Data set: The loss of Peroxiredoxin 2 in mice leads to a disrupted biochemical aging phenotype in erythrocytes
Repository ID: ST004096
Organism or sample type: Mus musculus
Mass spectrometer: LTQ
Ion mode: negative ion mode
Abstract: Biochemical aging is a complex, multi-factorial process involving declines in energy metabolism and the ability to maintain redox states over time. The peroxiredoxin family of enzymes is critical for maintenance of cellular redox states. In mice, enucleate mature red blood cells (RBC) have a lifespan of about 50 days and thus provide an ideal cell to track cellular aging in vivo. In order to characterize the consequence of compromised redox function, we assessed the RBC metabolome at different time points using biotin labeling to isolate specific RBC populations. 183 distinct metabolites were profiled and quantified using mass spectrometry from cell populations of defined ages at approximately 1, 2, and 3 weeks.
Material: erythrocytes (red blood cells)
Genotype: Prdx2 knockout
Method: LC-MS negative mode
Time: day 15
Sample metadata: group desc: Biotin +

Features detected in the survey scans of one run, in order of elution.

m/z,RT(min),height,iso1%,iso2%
375.3,6.45,1.1e3,-,-
350.3,6.46,1.6e3,-,-
391.1,6.46,9.0e2,-,-
250.6,6.47,5.4e3,-,-
380.0,6.47,1.7e3,-,-
465.4,6.47,1.5e3,-,-
508.8,6.47,1.4e3,40,-
513.6,6.47,1.4e3,-,-
381.0,6.47,1.2e3,-,-
402.8,6.47,1.1e3,-,-
477.9,6.47,9.1e2,-,-
430.9,6.47,1.6e3,-,-
459.8,6.47,1.4e3,-,-
386.6,6.47,1.0e3,-,-
348.0,6.47,1.0e3,-,-
557.5,6.47,9.7e2,-,-
379.0,6.48,2.1e3,-,-
264.1,6.48,1.3e3,-,-
346.7,6.48,1.2e3,-,-
456.2,6.48,1.1e3,-,-
274.7,6.49,2.8e3,-,-
324.7,6.49,1.2e3,-,-
582.3,6.49,9.4e2,-,-
390.7,6.49,9.0e2,-,-
274.9,6.50,2.7e3,-,-
486.6,6.50,1.5e3,-,-
438.4,6.50,1.1e3,-,-
388.2,6.50,9.9e2,-,-
626.9,6.50,9.5e2,-,-
466.3,6.50,9.2e2,-,-
389.7,6.50,9.0e2,-,-
360.9,6.50,8.9e2,-,-
446.9,6.50,1.5e3,-,-
437.1,6.50,1.4e3,-,-
460.6,6.50,1.3e3,-,-
507.1,6.50,1.1e3,-,-
461.9,6.50,1.0e3,-,-
345.3,6.50,9.3e2,-,-
400.6,6.51,2.3e3,-,-
338.6,6.51,1.7e3,-,-
